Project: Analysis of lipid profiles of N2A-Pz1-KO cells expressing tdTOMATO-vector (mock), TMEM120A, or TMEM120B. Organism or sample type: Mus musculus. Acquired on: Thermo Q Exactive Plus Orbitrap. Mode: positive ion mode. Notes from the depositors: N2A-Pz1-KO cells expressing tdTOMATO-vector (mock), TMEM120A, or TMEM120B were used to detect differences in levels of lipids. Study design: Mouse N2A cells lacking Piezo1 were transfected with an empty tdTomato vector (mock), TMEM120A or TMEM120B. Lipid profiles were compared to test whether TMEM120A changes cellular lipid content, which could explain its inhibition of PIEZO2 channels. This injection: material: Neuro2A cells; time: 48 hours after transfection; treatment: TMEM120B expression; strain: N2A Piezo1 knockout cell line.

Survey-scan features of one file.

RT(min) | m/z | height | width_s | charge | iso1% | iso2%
12.60 | 595.4754 | 2.0e5 | 11 | 1 | 25 | -
12.60 | 416.4092 | 1.7e5 | 10 | - | - | -
12.60 | 814.5581 | 1.5e5 | 13 | 1 | 46 | -
12.60 | 626.2145 | 1.2e5 | 11 | - | - | -
12.60 | 737.4223 | 8.6e4 | 10 | - | - | -
12.61 | 664.4903 | 4.6e5 | 15 | 1 | 35 | -
12.61 | 523.5999 | 3.6e5 | 13 | - | - | -
12.61 | 930.5892 | 2.7e5 | 14 | 1 | 47 | -
12.61 | 393.3331 | 2.3e5 | 10 | 1 | 26 | -
12.61 | 395.3989 | 2.0e5 | 11 | 1 | 32 | -
12.61 | 828.5576 | 1.2e5 | 9 | 1 | 43 | -
12.61 | 383.3300 | 4.6e5 | 12 | - | - | -
12.61 | 482.5037 | 1.0e5 | 8 | - | - | -
12.62 | 630.4459 | 3.9e5 | 11 | - | - | -
12.62 | 388.3203 | 2.8e5 | 10 | - | - | -
12.62 | 399.3462 | 2.0e5 | 26 | - | - | -
12.62 | 462.4015 | 2.0e5 | 11 | - | - | -
12.62 | 538.4824 | 8.7e4 | 12 | - | - | -
12.63 | 552.4976 | 4.1e5 | 11 | 1 | 36 | -
12.63 | 604.3866 | 1.3e5 | 12 | - | - | -
12.63 | 443.3874 | 1.3e5 | 12 | - | - | -
12.63 | 537.5063 | 8.9e4 | 12 | - | - | -
12.64 | 748.5106 | 1.4e5 | 13 | - | - | -
12.64 | 401.3407 | 1.1e5 | 15 | - | - | -
12.64 | 488.3787 | 8.9e4 | 8 | - | - | -
12.64 | 833.5129 | 8.4e4 | 10 | - | - | -
12.65 | 431.1780 | 5.5e5 | 11 | 1 | 27 | -
12.65 | 461.3981 | 5.5e5 | 12 | - | - | -
12.65 | 845.5524 | 4.0e5 | 9 | 1 | 47 | -
12.65 | 759.5431 | 1.7e5 | 8 | 1 | 55 | -
12.65 | 384.3334 | 1.4e5 | 10 | - | - | -
12.65 | 867.5766 | 8.8e4 | 13 | - | - | -
12.66 | 819.5113 | 1.6e5 | 11 | - | - | -
12.66 | 589.5183 | 1.3e5 | 15 | - | - | -
12.66 | 828.5353 | 1.2e5 | 17 | - | - | -
12.66 | 821.5522 | 1.1e5 | 13 | - | - | -
12.67 | 738.5630 | 5.8e5 | 14 | 1 | 43 | 15
12.67 | 433.3301 | 4.4e5 | 18 | - | - | -
12.67 | 739.5254 | 3.9e5 | 11 | 1 | 47 | -
12.67 | 811.5303 | 3.1e5 | 18 | - | - | -
12.67 | 487.3750 | 2.4e5 | 11 | - | - | -
12.67 | 666.6023 | 2.0e5 | 11 | 1 | 53 | -
12.67 | 566.5135 | 1.7e5 | 10 | 1 | 50 | -
12.67 | 699.9262 | 1.4e5 | 9 | - | - | -
12.67 | 717.5246 | 1.2e5 | 16 | - | - | -
12.68 | 510.4511 | 1.6e5 | 11 | - | - | -
12.68 | 862.5781 | 9.3e4 | 13 | - | - | -
12.68 | 408.3101 | 9.1e4 | 10 | - | - | -
12.68 | 725.5461 | 8.5e4 | 5 | - | - | -
12.68 | 463.3774 | 8.3e4 | 10 | - | - | -
12.68 | 758.5402 | 5.4e5 | 13 | - | - | -
12.68 | 883.5297 | 3.1e5 | 18 | 1 | 50 | -
12.68 | 777.5535 | 2.8e5 | 14 | 1 | 64 | -
12.68 | 314.3047 | 1.7e5 | 13 | - | - | -
12.68 | 720.5162 | 1.5e5 | 16 | 1 | 55 | -
12.68 | 804.6096 | 1.4e5 | 21 | - | - | -
12.68 | 891.5766 | 9.8e4 | 11 | - | - | -
12.69 | 601.5183 | 6.9e5 | 17 | 1 | 40 | -
12.69 | 566.4173 | 6.0e5 | 11 | 1 | 40 | -
12.69 | 810.5258 | 5.4e5 | 31 | - | - | -
12.69 | 861.5483 | 4.0e5 | 17 | 1 | 56 | -
12.69 | 700.4283 | 8.4e4 | 7 | - | - | -
12.70 | 723.5397 | 6.7e5 | 8 | 1 | 46 | -
12.70 | 434.3336 | 1.5e5 | 19 | - | - | -
12.70 | 911.5638 | 1.0e5 | 11 | - | - | -
12.70 | 823.5458 | 1.0e5 | 11 | - | - | -
12.70 | 552.5067 | 9.9e4 | 12 | - | - | -
12.70 | 604.8884 | 9.4e4 | 9 | - | - | -
12.70 | 723.5160 | 8.9e4 | 9 | - | - | -
12.71 | 839.5468 | 2.7e5 | 13 | - | - | -
12.71 | 801.5630 | 1.1e5 | 4 | - | - | -
12.71 | 820.2262 | 1.0e5 | 13 | - | - | -
12.71 | 894.5532 | 1.0e5 | 3 | - | - | -
12.72 | 536.4796 | 4.3e5 | 10 | 1 | 33 | -
12.72 | 522.4638 | 3.0e5 | 10 | - | - | -
12.72 | 808.5585 | 1.7e5 | 14 | - | - | -
12.72 | 585.5233 | 1.5e5 | 12 | - | - | -
12.72 | 369.2756 | 1.5e5 | 8 | - | - | -
12.72 | 862.6516 | 1.3e5 | 13 | - | - | -
12.72 | 1088.6878 | 1.2e5 | 8 | - | - | -
12.72 | 524.5031 | 8.2e4 | 5 | - | - | -
12.73 | 786.5266 | 5.2e5 | 23 | 1 | 54 | -
12.73 | 395.3488 | 1.7e5 | 8 | - | - | -
12.73 | 916.5893 | 1.5e5 | 13 | 1 | 58 | -
12.73 | 691.5088 | 1.3e5 | 17 | - | - | -
12.73 | 889.5970 | 1.0e5 | 9 | - | - | -
12.73 | 805.6125 | 9.5e4 | 27 | - | - | -
12.73 | 795.5357 | 8.6e4 | 9 | - | - | -
12.74 | 871.5681 | 6.9e5 | 11 | 1 | 55 | 18
12.74 | 551.5027 | 3.6e5 | 10 | - | - | -
12.74 | 435.3591 | 3.3e5 | 9 | 1 | 32 | -
12.74 | 347.2937 | 3.0e5 | 10 | 1 | 30 | -
12.74 | 740.5428 | 2.8e5 | 10 | 1 | 38 | -
12.74 | 533.3553 | 1.6e5 | 6 | 2 | 63 | -
12.74 | 387.3937 | 1.0e5 | 11 | - | - | -
12.74 | 392.3515 | 9.0e4 | 8 | - | - | -
12.74 | 1065.7027 | 4.1e5 | 10 | 1 | 70 | -
12.74 | 611.5387 | 2.7e5 | 12 | 1 | 47 | -
12.74 | 893.5501 | 1.4e5 | 8 | - | - | -
12.74 | 362.3385 | 1.4e5 | 15 | - | - | -
12.74 | 774.5261 | 1.2e5 | 17 | - | - | -
12.74 | 352.3567 | 1.1e5 | 17 | - | - | -
12.75 | 390.3934 | 4.7e5 | 11 | 1 | 26 | -
12.75 | 1087.6845 | 2.6e5 | 6 | - | - | -
12.75 | 568.3576 | 2.2e5 | 5 | 2 | 56 | -
12.75 | 891.2999 | 1.8e5 | 23 | - | - | -
12.75 | 746.5312 | 1.4e5 | 7 | - | - | -
12.75 | 709.5560 | 1.2e5 | 12 | - | - | -
12.75 | 954.5897 | 8.7e4 | 29 | - | - | -
12.76 | 868.5895 | 5.5e5 | 25 | 1 | 50 | -
12.76 | 373.3669 | 3.5e5 | 11 | 1 | 32 | -
12.76 | 888.5940 | 2.4e5 | 8 | - | - | -
12.76 | 1135.7081 | 1.3e5 | 11 | 1 | 56 | -
12.76 | 794.5316 | 1.3e5 | 12 | - | - | -
12.76 | 796.5680 | 1.2e5 | 10 | - | - | -
12.76 | 692.6180 | 1.1e5 | 13 | - | - | -
12.76 | 823.2956 | 1.1e5 | 17 | - | - | -
12.76 | 407.3875 | 1.0e5 | 6 | - | - | -
12.76 | 956.6055 | 9.8e4 | 13 | - | - | -
12.77 | 728.5217 | 4.3e5 | 22 | - | - | -
12.77 | 690.5060 | 3.1e5 | 16 | - | - | -
12.77 | 677.5594 | 2.1e5 | 10 | - | - | -
12.77 | 708.5335 | 9.9e4 | 8 | - | - | -
12.77 | 508.5082 | 9.5e4 | 11 | - | - | -
12.77 | 1067.7093 | 8.9e4 | 6 | - | - | -
12.77 | 365.3044 | 8.8e4 | 14 | - | - | -
12.78 | 708.5524 | 2.8e5 | 14 | - | - | -
12.78 | 385.4145 | 1.2e5 | 14 | - | - | -
12.78 | 501.3890 | 1.1e5 | 9 | - | - | -
12.78 | 532.4717 | 1.1e5 | 15 | - | - | -
12.78 | 792.6290 | 8.5e4 | 8 | - | - | -
12.79 | 738.6459 | 1.6e5 | 10 | 1 | 54 | -
12.79 | 344.2940 | 1.3e5 | 10 | - | - | -
12.79 | 836.6364 | 1.1e5 | 12 | - | - | -
12.79 | 580.5284 | 9.7e4 | 7 | - | - | -
12.80 | 685.5499 | 5.0e5 | 12 | 1 | 44 | -
12.80 | 520.3990 | 2.9e5 | 11 | 1 | 38 | -
12.80 | 716.5208 | 2.3e5 | 24 | - | - | -
12.80 | 752.5686 | 1.5e5 | 11 | - | - | -
12.80 | 652.4476 | 1.5e5 | 11 | - | - | -
12.80 | 1024.6765 | 1.0e5 | 10 | 1 | 65 | -
12.80 | 509.4922 | 8.5e4 | 8 | - | - | -
12.81 | 711.5400 | 1.8e5 | 8 | 1 | 51 | -
12.81 | 933.5446 | 1.3e5 | 13 | - | - | -
12.81 | 908.6206 | 1.2e5 | 9 | - | - | -
12.81 | 829.5815 | 1.2e5 | 8 | - | - | -
12.81 | 786.5613 | 8.8e4 | 8 | - | - | -
12.81 | 668.5232 | 8.5e4 | 9 | - | - | -
12.81 | 818.5893 | 3.4e5 | 17 | 1 | 60 | -
12.81 | 802.5535 | 2.4e5 | 11 | 1 | 33 | -
12.81 | 638.4326 | 1.7e5 | 10 | 1 | 50 | -
12.81 | 837.6389 | 8.9e4 | 9 | - | - | -
12.82 | 928.5893 | 7.0e5 | 11 | 1 | 62 | -
12.82 | 791.6254 | 1.5e5 | 14 | - | - | -
12.82 | 652.5372 | 1.3e5 | 12 | - | - | -
12.82 | 783.5485 | 1.2e5 | 28 | - | - | -
12.82 | 797.5510 | 1.1e5 | 6 | - | - | -
12.82 | 398.3986 | 9.7e4 | 12 | - | - | -
12.83 | 764.5786 | 8.1e5 | 12 | 1 | 48 | -
12.83 | 800.5913 | 1.2e5 | 9 | - | - | -
12.83 | 369.3509 | 1.2e5 | 16 | - | - | -
12.83 | 348.3254 | 1.0e5 | 8 | - | - | -
12.83 | 871.6291 | 9.0e4 | 6 | - | - | -
12.84 | 910.5995 | 6.4e5 | 18 | 1 | 55 | -
12.84 | 704.2379 | 3.0e5 | 11 | - | - | -
12.84 | 469.3645 | 2.5e5 | 11 | 1 | 44 | -
12.84 | 352.3203 | 1.2e5 | 12 | - | - | -
12.84 | 486.3547 | 1.0e5 | 40 | - | - | -
12.84 | 850.6522 | 8.9e4 | 10 | - | - | -
12.85 | 492.4404 | 5.8e5 | 10 | - | - | -
12.85 | 431.3786 | 3.6e5 | 9 | - | - | -
12.85 | 714.5043 | 1.2e5 | 17 | - | - | -
12.85 | 692.5678 | 1.1e5 | 11 | - | - | -
12.86 | 801.5497 | 4.8e5 | 11 | - | - | -
12.86 | 776.2952 | 3.6e5 | 13 | 1 | 38 | -
12.86 | 765.5349 | 1.8e5 | 8 | - | - | -
12.86 | 551.3278 | 1.6e5 | 10 | 1 | 39 | -
12.86 | 805.6419 | 1.2e5 | 15 | - | - | -
12.86 | 402.3571 | 8.8e4 | 12 | - | - | -
12.86 | 411.4302 | 8.6e4 | 10 | - | - | -
12.87 | 794.5527 | 4.7e5 | 18 | 1 | 49 | -
12.87 | 508.4718 | 2.6e5 | 12 | 1 | 50 | -
12.87 | 662.4746 | 2.2e5 | 13 | - | - | -
12.87 | 806.5891 | 1.5e5 | 18 | - | - | -
12.87 | 824.5444 | 8.8e4 | 15 | - | - | -
12.87 | 366.3724 | 6.4e5 | 11 | 1 | 22 | -
12.87 | 355.3756 | 2.7e5 | 13 | - | - | -
12.87 | 651.5337 | 2.3e5 | 13 | - | - | -
12.87 | 534.4874 | 1.5e5 | 11 | - | - | -
12.87 | 988.6831 | 9.3e4 | 11 | - | - | -
12.88 | 832.5691 | 4.3e5 | 18 | 1 | 61 | -
12.88 | 717.9243 | 1.5e5 | 12 | - | - | -
12.88 | 719.5677 | 1.2e5 | 11 | - | - | -
12.88 | 399.4302 | 9.6e4 | 12 | - | - | -
12.88 | 520.4719 | 8.4e4 | 6 | - | - | -
12.89 | 493.4437 | 2.4e5 | 10 | - | - | -
12.89 | 432.4040 | 1.9e5 | 9 | - | - | -
12.89 | 589.4861 | 1.3e5 | 12 | - | - | -
12.89 | 931.5265 | 1.2e5 | 13 | - | - | -
12.89 | 721.2641 | 1.1e5 | 10 | - | - | -
12.89 | 604.5139 | 9.1e4 | 11 | - | - | -
12.90 | 441.4771 | 1.8e5 | 16 | - | - | -
12.90 | 428.3808 | 1.8e5 | 10 | - | - | -
12.90 | 323.2938 | 1.3e5 | 19 | - | - | -
12.90 | 697.9289 | 1.2e5 | 5 | 2 | 74 | -
12.90 | 454.3882 | 1.1e5 | 4 | - | - | -
12.90 | 449.3526 | 8.3e4 | 4 | - | - | -
12.91 | 698.5555 | 1.3e5 | 14 | 1 | 56 | -
12.91 | 427.4615 | 1.2e5 | 22 | - | - | -
12.91 | 735.5716 | 1.2e5 | 17 | - | - | -
12.91 | 705.2409 | 9.4e4 | 9 | - | - | -
12.92 | 605.8960 | 3.5e5 | 8 | 2 | 42 | -
12.92 | 736.5843 | 3.0e5 | 9 | - | - | -
12.92 | 753.5222 | 2.8e5 | 14 | - | - | -
12.92 | 752.5795 | 1.3e5 | 11 | 1 | 69 | -
12.92 | 776.5189 | 1.2e5 | 12 | - | - | -
12.92 | 415.3774 | 1.0e5 | 9 | - | - | -
12.92 | 395.3876 | 9.3e4 | 16 | - | - | -
12.92 | 821.5715 | 9.0e4 | 13 | - | - | -
12.92 | 817.6416 | 8.8e4 | 9 | - | - | -
12.92 | 562.5034 | 8.6e4 | 12 | - | - | -
12.92 | 663.4779 | 8.3e4 | 13 | - | - | -
12.93 | 444.4040 | 5.4e5 | 12 | 1 | 32 | -
12.93 | 668.6178 | 4.1e5 | 11 | - | - | -
12.93 | 340.3204 | 3.9e5 | 10 | 1 | 28 | -
12.93 | 790.5940 | 3.7e5 | 12 | 1 | 55 | -
12.93 | 892.5896 | 3.6e5 | 12 | - | - | -
12.93 | 588.4825 | 3.1e5 | 10 | - | - | -
12.93 | 528.4980 | 2.1e5 | 11 | - | - | -
12.93 | 441.3931 | 1.4e5 | 10 | - | - | -
12.93 | 385.3458 | 9.4e4 | 8 | - | - | -
12.93 | 823.5678 | 4.8e5 | 11 | - | - | -
12.93 | 341.3043 | 3.2e5 | 15 | 1 | 22 | -
12.93 | 851.5613 | 2.1e5 | 9 | - | - | -
12.93 | 563.5390 | 1.8e5 | 11 | - | - | -
12.93 | 875.5633 | 1.4e5 | 9 | 1 | 60 | -
12.93 | 775.2831 | 1.3e5 | 7 | - | - | -
12.93 | 367.3564 | 1.1e5 | 21 | - | - | -
12.93 | 430.4611 | 1.0e5 | 8 | - | - | -
12.93 | 444.4403 | 8.2e4 | 14 | - | - | -
12.94 | 427.3775 | 5.3e5 | 12 | - | - | -
12.94 | 653.5493 | 4.4e5 | 11 | - | - | -
12.94 | 462.1458 | 3.6e5 | 11 | 1 | 31 | 26
12.94 | 616.3852 | 1.9e5 | 6 | 2 | 69 | -
12.94 | 390.3359 | 1.8e5 | 11 | - | - | -
12.94 | 412.4141 | 1.8e5 | 12 | - | - | -
12.94 | 820.5679 | 1.6e5 | 16 | - | - | -
12.94 | 622.4796 | 1.4e5 | 12 | - | - | -
12.94 | 515.4858 | 1.4e5 | 8 | - | - | -
12.94 | 616.5139 | 1.1e5 | 9 | - | - | -
12.94 | 658.5605 | 9.6e4 | 8 | - | - | -
12.94 | 792.3098 | 9.2e4 | 3 | - | - | -
12.95 | 666.5059 | 4.4e5 | 13 | - | - | -
12.95 | 913.5798 | 3.5e5 | 8 | 1 | 73 | -
12.95 | 893.5927 | 1.7e5 | 15 | - | - | -
12.95 | 814.5933 | 1.0e5 | 10 | - | - | -
12.95 | 751.5473 | 9.1e4 | 11 | - | - | -
12.95 | 1154.7482 | 8.4e4 | 4 | 1 | 80 | -
12.96 | 862.6235 | 7.7e5 | 8 | 1 | 47 | 16
12.96 | 605.3943 | 5.2e5 | 7 | - | - | -
12.96 | 834.5248 | 2.4e5 | 11 | - | - | -
12.96 | 669.6210 | 2.2e5 | 11 | - | - | -
12.96 | 615.5337 | 2.0e5 | 10 | 1 | 51 | -
12.96 | 918.6852 | 1.9e5 | 7 | 1 | 47 | -
12.96 | 800.5467 | 1.7e5 | 8 | - | - | -
12.96 | 736.4900 | 1.6e5 | 9 | - | - | -
12.96 | 918.6049 | 1.4e5 | 17 | - | - | -
12.96 | 716.5769 | 1.2e5 | 9 | - | - | -
12.96 | 686.5088 | 8.8e4 | 9 | - | - | -
12.97 | 777.5630 | 6.0e5 | 12 | - | - | -
12.97 | 858.5239 | 5.7e5 | 12 | - | - | -
12.97 | 752.5189 | 5.5e5 | 13 | - | - | -
12.97 | 759.5513 | 3.0e5 | 11 | 1 | 53 | -
12.97 | 459.4229 | 1.7e5 | 12 | - | - | -
12.97 | 935.5607 | 1.7e5 | 12 | 1 | 63 | -
12.97 | 710.5399 | 1.2e5 | 8 | - | - | -
12.97 | 486.3547 | 9.0e4 | 19 | - | - | -
12.97 | 486.4511 | 8.5e4 | 10 | - | - | -
12.98 | 811.5775 | 4.4e5 | 16 | 1 | 22 | -
12.98 | 539.5220 | 3.7e5 | 9 | 1 | 21 | -
12.98 | 733.5468 | 3.4e5 | 13 | - | - | -
12.98 | 613.5673 | 3.4e5 | 9 | 1 | 30 | -
12.98 | 514.4824 | 3.2e5 | 10 | - | - | -
12.98 | 638.6073 | 2.3e5 | 10 | 1 | 47 | -
12.98 | 621.9731 | 1.2e5 | 20 | - | - | -
12.98 | 594.4847 | 1.0e5 | 8 | - | - | -
12.99 | 720.4430 | 5.8e5 | 7 | 1 | 13 | -
12.99 | 715.5736 | 2.9e5 | 9 | - | - | -
12.99 | 734.5677 | 2.8e5 | 14 | - | - | -
12.99 | 799.5456 | 2.1e5 | 12 | - | - | -
12.99 | 367.3200 | 2.0e5 | 10 | 1 | 25 | -
12.99 | 741.5422 | 1.5e5 | 8 | - | - | -
12.99 | 648.5401 | 1.1e5 | 10 | - | - | -
12.99 | 796.5958 | 1.1e5 | 10 | - | - | -
13.00 | 689.4939 | 2.6e5 | 13 | - | - | -
13.00 | 709.5363 | 2.5e5 | 8 | - | - | -
13.00 | 654.5529 | 2.1e5 | 12 | - | - | -
13.00 | 824.5713 | 2.0e5 | 12 | - | - | -
13.00 | 862.5578 | 1.3e5 | 10 | - | - | -
13.00 | 761.5874 | 9.2e4 | 16 | - | - | -
13.00 | 778.5654 | 3.3e5 | 12 | - | - | -
13.00 | 831.5540 | 3.1e5 | 15 | - | - | -
13.00 | 780.5728 | 2.8e5 | 8 | - | - | -
13.00 | 720.9444 | 2.5e5 | 8 | - | - | -
13.00 | 591.5334 | 2.1e5 | 8 | - | - | -
13.00 | 667.5092 | 1.8e5 | 12 | - | - | -
13.00 | 670.4666 | 1.4e5 | 6 | - | - | -
13.00 | 857.5707 | 1.4e5 | 20 | - | - | -
13.00 | 791.5508 | 1.3e5 | 12 | - | - | -
13.00 | 697.4772 | 1.1e5 | 6 | - | - | -
13.00 | 796.5469 | 8.7e4 | 16 | - | - | -
13.01 | 675.4947 | 1.8e5 | 12 | - | - | -
13.01 | 440.4090 | 1.4e5 | 10 | - | - | -
13.01 | 531.4070 | 1.2e5 | 8 | - | - | -
13.01 | 470.3314 | 1.1e5 | 10 | - | - | -
13.02 | 868.6254 | 3.9e5 | 18 | - | - | -
13.02 | 573.6073 | 1.4e5 | 7 | - | - | -
13.02 | 772.5465 | 1.1e5 | 25 | - | - | -
13.02 | 919.6085 | 1.0e5 | 14 | - | - | -
13.03 | 425.3616 | 4.4e5 | 17 | - | - | -
13.03 | 860.5400 | 4.4e5 | 11 | 1 | 70 | -
13.03 | 614.4976 | 2.7e5 | 10 | 1 | 63 | -
13.03 | 740.5194 | 2.4e5 | 13 | - | - | -
13.03 | 826.5586 | 2.1e5 | 13 | 1 | 60 | -
13.03 | 778.5942 | 1.6e5 | 17 | 1 | 53 | -
13.03 | 512.4666 | 1.4e5 | 11 | - | - | -
13.03 | 825.5598 | 1.3e5 | 9 | - | - | -
13.03 | 470.4197 | 1.2e5 | 16 | - | - | -
13.03 | 814.5214 | 1.2e5 | 16 | - | - | -
13.03 | 337.3457 | 9.8e4 | 11 | - | - | -
13.04 | 776.5416 | 8.0e5 | 12 | 1 | 40 | -
13.04 | 548.4665 | 7.3e5 | 8 | 1 | 42 | -
13.04 | 719.9414 | 6.8e5 | 8 | - | - | -
13.04 | 688.4904 | 5.5e5 | 13 | - | - | -
13.04 | 803.5784 | 3.2e5 | 11 | - | - | -
13.04 | 856.5668 | 2.7e5 | 15 | - | - | -
13.04 | 712.4896 | 2.4e5 | 10 | 1 | 61 | -
13.04 | 850.5868 | 2.4e5 | 14 | - | - | -
13.04 | 841.5658 | 1.9e5 | 10 | - | - | -
13.04 | 618.4019 | 1.3e5 | 11 | - | - | -
13.04 | 309.3144 | 1.1e5 | 5 | - | - | -
13.05 | 830.5506 | 6.4e5 | 15 | - | - | -
13.05 | 732.9490 | 4.0e5 | 7 | 2 | 94 | -
13.05 | 469.3281 | 2.4e5 | 7 | - | - | -
13.05 | 364.3565 | 2.4e5 | 9 | 1 | 24 | -
13.05 | 785.5674 | 2.0e5 | 12 | 1 | 47 | -
13.05 | 837.5922 | 1.6e5 | 5 | - | - | -
13.05 | 726.0568 | 1.3e5 | 3 | - | - | -
13.05 | 781.5756 | 1.2e5 | 19 | - | - | -
13.05 | 625.9674 | 9.8e4 | 64 | - | - | -
13.05 | 426.4296 | 9.2e4 | 17 | - | - | -
13.05 | 763.6024 | 9.1e4 | 14 | - | - | -
13.05 | 611.5598 | 8.9e4 | 9 | - | - | -
13.05 | 367.3350 | 8.8e4 | 9 | - | - | -
13.06 | 551.6309 | 5.6e5 | 10 | - | - | -
13.06 | 850.5579 | 2.4e5 | 14 | - | - | -
13.06 | 869.6287 | 1.8e5 | 19 | - | - | -
13.06 | 897.5839 | 1.2e5 | 27 | 1 | 60 | -
13.06 | 729.5691 | 1.0e5 | 6 | - | - | -
13.06 | 526.4825 | 9.5e4 | 11 | - | - | -
13.06 | 589.5545 | 1.9e5 | 10 | 1 | 61 | -
13.06 | 426.3650 | 1.6e5 | 13 | - | - | -
13.06 | 656.4878 | 1.3e5 | 8 | - | - | -
13.06 | 713.9406 | 1.2e5 | 5 | - | - | -
13.06 | 383.3512 | 1.1e5 | 13 | - | - | -
13.06 | 822.6113 | 9.7e4 | 6 | - | - | -
13.06 | 704.1688 | 8.8e4 | 6 | - | - | -
13.07 | 849.5834 | 4.2e5 | 13 | - | - | -
13.07 | 381.3719 | 2.2e5 | 9 | - | - | -
13.07 | 563.9150 | 1.2e5 | 8 | - | - | -
13.07 | 632.2756 | 1.1e5 | 9 | - | - | -
13.08 | 613.5545 | 4.1e5 | 9 | 1 | 44 | -
13.08 | 895.6084 | 3.1e5 | 11 | - | - | -
13.08 | 810.6193 | 3.1e5 | 10 | 1 | 52 | -
13.08 | 877.5788 | 2.1e5 | 16 | - | - | -
13.09 | 617.5492 | 2.8e5 | 14 | 1 | 52 | -
13.09 | 737.6022 | 2.3e5 | 10 | - | - | -
13.09 | 572.5029 | 1.6e5 | 8 | 1 | 41 | -
13.09 | 714.4425 | 1.2e5 | 5 | - | - | -
13.10 | 356.3515 | 1.5e5 | 32 | - | - | -
13.10 | 895.5651 | 1.3e5 | 6 | - | - | -
13.10 | 618.9037 | 1.2e5 | 7 | - | - | -
13.11 | 807.6570 | 3.6e5 | 9 | - | - | -
13.11 | 580.5372 | 1.5e5 | 8 | - | - | -
13.11 | 727.5392 | 1.3e5 | 4 | - | - | -
13.11 | 765.5935 | 1.1e5 | 10 | - | - | -
13.11 | 695.6375 | 1.1e5 | 6 | - | - | -
13.12 | 857.5920 | 9.6e4 | 8 | - | - | -
13.13 | 894.6052 | 4.6e5 | 17 | - | - | -
13.13 | 717.5270 | 4.6e5 | 7 | 2 | 76 | -
13.13 | 768.5738 | 2.6e5 | 7 | 1 | 61 | -
13.13 | 762.5060 | 2.5e5 | 9 | 1 | 55 | -
13.13 | 802.5343 | 1.7e5 | 12 | 1 | 61 | -
13.13 | 816.6095 | 1.6e5 | 13 | - | - | -
13.13 | 852.5711 | 1.4e5 | 24 | 1 | 58 | -
13.13 | 552.6344 | 1.2e5 | 15 | - | - | -
13.13 | 409.4032 | 1.1e5 | 14 | - | - | -
13.13 | 697.4779 | 9.7e4 | 4 | - | - | -
13.13 | 327.0073 | 8.6e4 | 3 | - | - | -
13.13 | 793.6411 | 3.9e5 | 8 | 1 | 48 | -
